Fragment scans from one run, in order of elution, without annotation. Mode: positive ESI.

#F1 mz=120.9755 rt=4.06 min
mz: 79.016; 81.094; 84.959
Rel. Int.: 158; 29; 999

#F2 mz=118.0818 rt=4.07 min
mz: 97.532; 100.022; 106.499; 115.502; 118.083
Rel. Int.: 248; 124; 117; 292; 999

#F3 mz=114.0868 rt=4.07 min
mz: 113.961; 114.053; 114.091
Rel. Int.: 152; 266; 999

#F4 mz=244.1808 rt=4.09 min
mz: 91.050; 95.086; 107.084; 163.147; 180.182; 182.169; 225.062; 226.178; 227.182
Rel. Int.: 142; 144; 318; 430; 34; 41; 168; 999; 395

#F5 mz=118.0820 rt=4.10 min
mz: 82.013; 118.084
Rel. Int.: 87; 999

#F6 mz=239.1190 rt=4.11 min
mz: 117.094; 137.129; 163.076; 164.071; 168.992; 205.124; 220.933; 220.995; 230.924; 239.123
Rel. Int.: 99; 112; 999; 95; 67; 101; 84; 113; 98; 67

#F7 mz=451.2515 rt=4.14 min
mz: 85.066; 133.082; 210.093; 219.162; 319.394; 336.191; 389.880; 391.858; 397.245; 424.162; 433.185; 449.209; 449.245; 449.279
Rel. Int.: 362; 580; 374; 341; 341; 333; 378; 370; 370; 391; 609; 502; 666; 999

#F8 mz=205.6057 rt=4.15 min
mz: 95.048; 99.094; 124.065; 125.038; 141.053; 144.056; 152.082; 158.080; 172.969; 176.095; 187.011; 193.036; 194.106; 203.112
Rel. Int.: 159; 185; 200; 207; 228; 322; 198; 200; 176; 181; 180; 333; 329; 999

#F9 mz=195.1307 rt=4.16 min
mz: 82.070; 92.058; 107.090; 109.101; 121.100; 128.984; 133.104; 139.075; 149.136; 154.957; 158.968; 159.115; 176.982; 195.134
Rel. Int.: 129; 194; 119; 111; 126; 137; 198; 132; 310; 114; 290; 221; 213; 999

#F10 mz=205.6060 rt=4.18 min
mz: 124.048; 132.061; 136.046; 145.069; 150.127; 162.097; 165.116; 167.082; 176.093; 185.102; 186.109; 189.164; 194.107; 203.108
Rel. Int.: 158; 152; 121; 126; 97; 147; 100; 107; 104; 439; 133; 143; 999; 454

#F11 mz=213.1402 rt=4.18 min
mz: 97.066; 107.086; 111.078; 131.086; 134.107; 149.133; 159.124; 160.115; 163.103; 180.108; 194.107; 195.137; 197.083; 201.100
Rel. Int.: 129; 188; 206; 134; 136; 622; 260; 136; 139; 155; 346; 999; 159; 115

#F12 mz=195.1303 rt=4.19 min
mz: 85.109; 109.108; 118.090; 164.092; 169.055; 172.992; 176.978; 177.125; 177.981; 179.078; 185.095; 191.034
Rel. Int.: 61; 128; 70; 168; 124; 183; 999; 233; 135; 174; 180; 226

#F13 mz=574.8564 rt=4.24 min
mz: 195.158; 215.111; 256.976; 276.151; 287.125; 292.116; 316.150; 402.085; 455.295; 520.772; 529.302; 571.870; 572.463; 573.324
Rel. Int.: 213; 217; 220; 286; 210; 227; 210; 347; 217; 213; 249; 286; 232; 999

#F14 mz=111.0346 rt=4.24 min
mz: 87.004; 88.022; 97.027; 98.874; 100.032; 105.010
Rel. Int.: 767; 813; 999; 178; 867; 859

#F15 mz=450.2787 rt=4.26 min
mz: 117.091; 133.086; 147.105; 177.114; 202.129; 217.075; 219.144; 240.116; 323.184; 347.217; 356.783; 374.176; 448.262; 448.762
Rel. Int.: 859; 816; 502; 729; 939; 756; 540; 659; 572; 529; 519; 680; 886; 999

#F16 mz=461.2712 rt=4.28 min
mz: 89.057; 103.076; 117.088; 221.143; 224.129; 247.117; 278.021; 293.073; 335.848; 339.174; 362.861; 368.875; 447.181; 461.276
Rel. Int.: 999; 914; 992; 878; 581; 696; 751; 648; 563; 533; 678; 690; 587; 865

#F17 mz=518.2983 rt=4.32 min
mz: 89.060; 103.075; 117.088; 133.084; 147.100; 175.102; 177.114; 215.126; 314.180; 329.809; 380.120; 498.495; 507.497; 516.496
Rel. Int.: 165; 999; 322; 334; 156; 129; 162; 134; 161; 134; 127; 130; 187; 151

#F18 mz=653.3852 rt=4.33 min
mz: 89.059; 90.062; 133.089; 177.111; 258.108; 287.172; 307.179; 373.162; 397.346; 485.143; 579.276; 592.789; 593.957; 601.358
Rel. Int.: 999; 571; 871; 968; 438; 433; 500; 402; 391; 397; 464; 453; 536; 407

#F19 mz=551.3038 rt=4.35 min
mz: 103.073; 133.082; 175.096; 177.111; 209.123; 246.142; 262.990; 350.403; 422.819; 433.235; 468.331; 491.815; 548.833; 549.344
Rel. Int.: 999; 329; 263; 990; 337; 233; 221; 216; 240; 276; 291; 291; 278; 630

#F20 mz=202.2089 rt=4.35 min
mz: 91.954; 166.960
Rel. Int.: 250; 999

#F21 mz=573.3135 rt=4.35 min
mz: 89.057; 103.071; 117.093; 147.101; 158.095; 180.107; 325.822; 341.224; 437.335; 493.199; 524.120; 570.325; 570.846; 571.364
Rel. Int.: 486; 626; 524; 839; 452; 681; 418; 579; 394; 469; 394; 633; 999; 418

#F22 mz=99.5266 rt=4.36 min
mz: 88.023; 97.007; 97.029
Rel. Int.: 999; 268; 427

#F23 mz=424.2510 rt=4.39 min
mz: 89.062; 103.073; 117.091; 147.103; 156.075; 177.109; 187.111; 306.205; 323.206; 329.191; 341.226; 355.229; 391.232; 402.899
Rel. Int.: 407; 747; 999; 809; 274; 306; 259; 491; 293; 261; 284; 269; 323; 266

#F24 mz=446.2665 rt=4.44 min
mz: 87.043; 103.077; 104.076; 117.089; 147.101; 151.081; 161.113; 175.128; 199.090; 202.120; 205.149; 218.101; 320.890; 389.204
Rel. Int.: 422; 999; 370; 510; 446; 635; 673; 486; 460; 431; 350; 393; 373; 376

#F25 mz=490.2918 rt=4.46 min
mz: 103.075; 117.090; 133.083; 147.100; 148.104; 155.107; 177.111; 187.117; 195.123; 213.101; 221.136; 247.095; 279.173; 451.250
Rel. Int.: 999; 223; 169; 318; 84; 79; 216; 81; 84; 84; 103; 79; 101; 74

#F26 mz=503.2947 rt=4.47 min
mz: 103.075; 104.080; 117.090; 133.083; 147.102; 161.112; 175.095; 177.111; 191.129; 235.156; 283.169; 355.240; 501.267; 503.300
Rel. Int.: 999; 234; 500; 407; 944; 174; 208; 400; 154; 278; 170; 171; 178; 155

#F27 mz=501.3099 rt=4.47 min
mz: 87.042; 89.057; 103.075; 117.088; 133.084; 147.103; 161.119; 177.113; 191.129; 221.136; 239.150; 327.199; 499.277; 499.797
Rel. Int.: 139; 195; 999; 397; 651; 242; 245; 229; 245; 169; 153; 174; 170; 141

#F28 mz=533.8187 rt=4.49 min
mz: 103.075; 104.078; 117.092; 133.082; 147.100; 161.114; 165.113; 177.114; 199.093; 205.143; 233.066; 235.166; 451.264; 531.369
Rel. Int.: 999; 169; 555; 375; 558; 311; 250; 257; 312; 173; 182; 162; 270; 189

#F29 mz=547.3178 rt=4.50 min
mz: 89.058; 103.074; 104.079; 117.090; 129.088; 133.084; 147.101; 148.105; 161.114; 177.109; 209.140; 249.170; 253.150; 253.168
Rel. Int.: 389; 999; 147; 492; 144; 500; 817; 157; 154; 400; 146; 151; 250; 163

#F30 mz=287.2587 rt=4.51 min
mz: 226.216; 227.221; 270.243
Rel. Int.: 999; 106; 130

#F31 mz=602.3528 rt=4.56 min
mz: 103.073; 117.089; 133.084; 147.103; 149.110; 161.121; 177.110; 221.133; 342.822; 445.238; 589.766; 599.862; 600.384; 602.352
Rel. Int.: 439; 259; 293; 167; 100; 102; 327; 118; 110; 103; 104; 219; 127; 999

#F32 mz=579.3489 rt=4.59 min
mz: 87.044; 99.079; 101.057; 115.078; 189.136; 291.152; 310.816; 327.389; 348.135; 492.805; 531.019; 539.448; 545.400; 577.358
Rel. Int.: 741; 750; 710; 640; 648; 898; 913; 960; 781; 952; 648; 999; 750; 937

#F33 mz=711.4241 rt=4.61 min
mz: 103.075; 147.100; 249.166; 297.675; 369.847; 393.783; 413.816; 510.298; 534.953; 537.322; 565.313; 646.788; 708.342; 708.506
Rel. Int.: 999; 755; 575; 662; 711; 662; 673; 668; 575; 548; 592; 689; 559; 548

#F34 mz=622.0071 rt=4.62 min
mz: 89.058; 133.082; 272.934; 289.948; 329.954; 385.381; 441.837; 476.006; 494.980; 558.044; 608.883; 618.434; 619.402; 619.442
Rel. Int.: 583; 999; 631; 536; 547; 578; 531; 694; 589; 536; 558; 536; 915; 552

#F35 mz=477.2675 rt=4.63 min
mz: 89.059; 103.075; 117.090; 147.100; 158.092; 161.118; 177.112; 180.107; 238.148; 329.193; 461.275; 474.269; 474.780; 475.272
Rel. Int.: 257; 999; 559; 287; 266; 558; 189; 228; 293; 301; 249; 279; 531; 343

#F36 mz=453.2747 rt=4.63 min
mz: 87.040; 103.073; 117.092; 133.085; 147.101; 161.114; 177.108; 191.124; 209.139; 303.179; 350.191; 374.232; 399.254; 447.263
Rel. Int.: 229; 999; 730; 688; 896; 210; 543; 390; 240; 207; 293; 208; 210; 231

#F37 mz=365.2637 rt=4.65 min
mz: 159.040; 191.123; 241.232; 244.078; 259.113; 263.210; 268.098; 276.142; 277.061; 279.109; 281.128; 307.271; 308.278; 336.014
Rel. Int.: 266; 293; 217; 309; 263; 456; 353; 239; 277; 293; 220; 999; 247; 263

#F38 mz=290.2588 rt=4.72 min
mz: 107.083; 176.975; 184.929; 242.246; 243.258; 249.895; 254.248; 255.252; 262.919; 265.907; 272.259; 273.183; 273.261; 288.292
Rel. Int.: 249; 210; 288; 908; 180; 197; 650; 180; 227; 224; 925; 197; 471; 999

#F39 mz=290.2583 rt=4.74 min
mz: 88.076; 121.099; 226.250; 237.136; 238.207; 242.253; 251.068; 254.248; 255.249; 256.251; 269.084; 272.256; 287.898; 288.290
Rel. Int.: 545; 487; 480; 552; 422; 435; 623; 850; 668; 473; 532; 746; 448; 999

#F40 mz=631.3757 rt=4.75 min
mz: 103.079; 115.081; 117.091; 131.114; 145.123; 147.101; 161.116; 177.113; 355.050; 406.806; 628.897; 629.385; 629.411; 631.374
Rel. Int.: 137; 50; 125; 51; 45; 217; 72; 118; 48; 47; 240; 118; 100; 999

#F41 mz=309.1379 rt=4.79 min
mz: 119.051; 133.064; 137.057; 161.065; 162.066; 180.078; 207.078; 229.084; 235.074; 249.194; 267.108; 277.116; 278.126; 281.156
Rel. Int.: 337; 353; 401; 209; 999; 166; 324; 310; 858; 187; 298; 187; 190; 190

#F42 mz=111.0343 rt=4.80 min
mz: 79.016; 87.004; 87.911; 88.020; 89.022; 96.011; 97.029; 99.014
Rel. Int.: 999; 768; 580; 965; 939; 905; 794; 743

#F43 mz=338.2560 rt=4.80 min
mz: 149.101; 219.037; 236.104; 247.081; 252.000; 261.910; 269.932; 272.880; 272.965; 281.890; 295.032; 298.880; 313.090; 326.917
Rel. Int.: 527; 432; 459; 365; 587; 743; 999; 493; 385; 486; 378; 601; 696; 398

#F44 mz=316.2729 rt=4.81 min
mz: 95.086; 97.101; 197.189; 214.218; 248.236; 250.251; 251.251; 262.254; 263.234; 278.247; 280.262; 281.266; 298.273; 299.274
Rel. Int.: 20; 26; 49; 34; 20; 94; 25; 32; 26; 53; 999; 181; 173; 51

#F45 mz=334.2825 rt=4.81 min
mz: 102.054; 107.083; 120.066; 123.117; 147.113; 219.097; 248.883; 254.250; 268.292; 280.264; 284.144; 298.273; 316.283; 317.282
Rel. Int.: 455; 171; 191; 152; 215; 168; 191; 154; 189; 166; 195; 420; 999; 231

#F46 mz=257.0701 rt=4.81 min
mz: 95.078; 154.958; 168.808; 210.971; 225.026; 233.107; 234.952; 244.065
Rel. Int.: 548; 526; 193; 645; 505; 548; 999; 526

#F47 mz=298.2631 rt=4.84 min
mz: 94.069; 107.085; 113.097; 214.214; 214.923; 234.229; 249.117; 258.996; 262.251; 269.930; 278.880; 279.232; 280.264; 295.137
Rel. Int.: 80; 122; 98; 170; 87; 89; 91; 122; 76; 98; 86; 78; 999; 95

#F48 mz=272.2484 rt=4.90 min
mz: 81.065; 95.085; 104.070; 137.002; 183.181; 224.237; 236.242; 237.241; 239.045; 252.082; 252.963; 254.248; 255.250; 256.254
Rel. Int.: 24; 21; 100; 39; 55; 58; 29; 25; 22; 34; 50; 999; 241; 30

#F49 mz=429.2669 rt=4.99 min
mz: 90.063; 191.117; 200.971; 225.131; 284.945; 332.842; 340.894; 342.977; 368.882; 383.861; 388.204; 411.244; 414.238; 418.007
Rel. Int.: 824; 674; 616; 616; 858; 758; 999; 616; 666; 782; 741; 700; 683; 999

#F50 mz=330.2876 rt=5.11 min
mz: 112.122; 145.943; 211.208; 214.069; 254.870; 264.266; 277.214; 277.263; 294.277; 295.283; 312.159; 312.289; 328.278; 330.290
Rel. Int.: 127; 121; 255; 155; 120; 339; 173; 180; 999; 264; 149; 364; 161; 249

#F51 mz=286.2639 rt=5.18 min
mz: 107.081; 109.099; 123.115; 208.110; 212.922; 238.253; 250.251; 251.241; 264.914; 266.906; 268.263; 269.064; 269.256; 270.265
Rel. Int.: 64; 77; 37; 37; 60; 311; 74; 71; 51; 53; 999; 50; 44; 58

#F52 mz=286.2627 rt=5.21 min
mz: 88.074; 106.084; 107.087; 114.100; 135.079; 162.037; 183.070; 197.188; 236.087; 238.253; 250.252; 258.049; 268.264; 269.264
Rel. Int.: 60; 78; 35; 52; 55; 38; 36; 61; 38; 71; 43; 37; 999; 155

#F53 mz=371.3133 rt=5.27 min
mz: 268.263; 269.267
Rel. Int.: 999; 190

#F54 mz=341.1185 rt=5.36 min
mz: 136.920; 136.937; 154.932; 171.120; 172.941; 190.953; 192.878; 208.963; 235.251; 265.094; 323.119; 336.937; 339.109; 339.266
Rel. Int.: 148; 135; 999; 130; 241; 445; 151; 255; 161; 132; 391; 130; 585; 132

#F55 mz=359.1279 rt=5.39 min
mz: 136.920; 154.928; 172.940; 190.957; 208.955; 241.940; 243.159; 261.176; 279.923; 323.118; 341.068; 341.129; 342.133; 343.128
Rel. Int.: 81; 123; 179; 184; 94; 111; 82; 69; 105; 161; 73; 999; 156; 84

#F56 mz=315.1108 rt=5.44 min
mz: 105.032; 106.040; 149.059; 150.058; 150.081; 268.265; 268.874; 269.269; 276.952; 279.235; 280.911; 312.944; 313.319
Rel. Int.: 66; 28; 999; 102; 28; 116; 21; 49; 21; 23; 21; 32; 172

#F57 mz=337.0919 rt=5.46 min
mz: 131.085; 208.140; 228.012; 253.162; 297.360; 317.197; 333.955; 335.215
Rel. Int.: 349; 344; 86; 273; 430; 253; 354; 999

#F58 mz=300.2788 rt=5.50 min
mz: 81.071; 104.071; 111.122; 155.140; 211.963; 221.073; 241.102; 252.273; 264.271; 276.929; 277.154; 281.122; 282.278; 283.281
Rel. Int.: 33; 30; 53; 39; 36; 24; 28; 42; 90; 37; 30; 30; 999; 234

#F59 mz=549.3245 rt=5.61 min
mz: 103.072; 117.091; 131.102; 133.084; 147.103; 177.111; 223.138; 233.067; 381.015; 389.261; 535.800; 546.333; 546.857; 547.348
Rel. Int.: 459; 475; 603; 471; 619; 999; 383; 449; 355; 336; 456; 368; 427; 660

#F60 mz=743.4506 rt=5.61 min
mz: 101.057; 103.074; 117.093; 118.097; 131.069; 133.089; 147.101; 161.114; 177.112; 235.157; 282.177; 283.191; 301.716; 741.021
Rel. Int.: 317; 512; 999; 326; 595; 678; 778; 826; 398; 354; 262; 269; 334; 251

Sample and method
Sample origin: Homo sapiens
Acquired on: maXis
Preparation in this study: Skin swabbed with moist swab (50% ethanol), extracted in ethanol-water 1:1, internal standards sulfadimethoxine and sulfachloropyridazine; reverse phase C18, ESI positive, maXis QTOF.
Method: C18 reverse phase, ESI positive, maXis
Clinical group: healthy
Extract: ethanol-water 1:1
Material: facial skin swab
Study: Shiseido skin samples
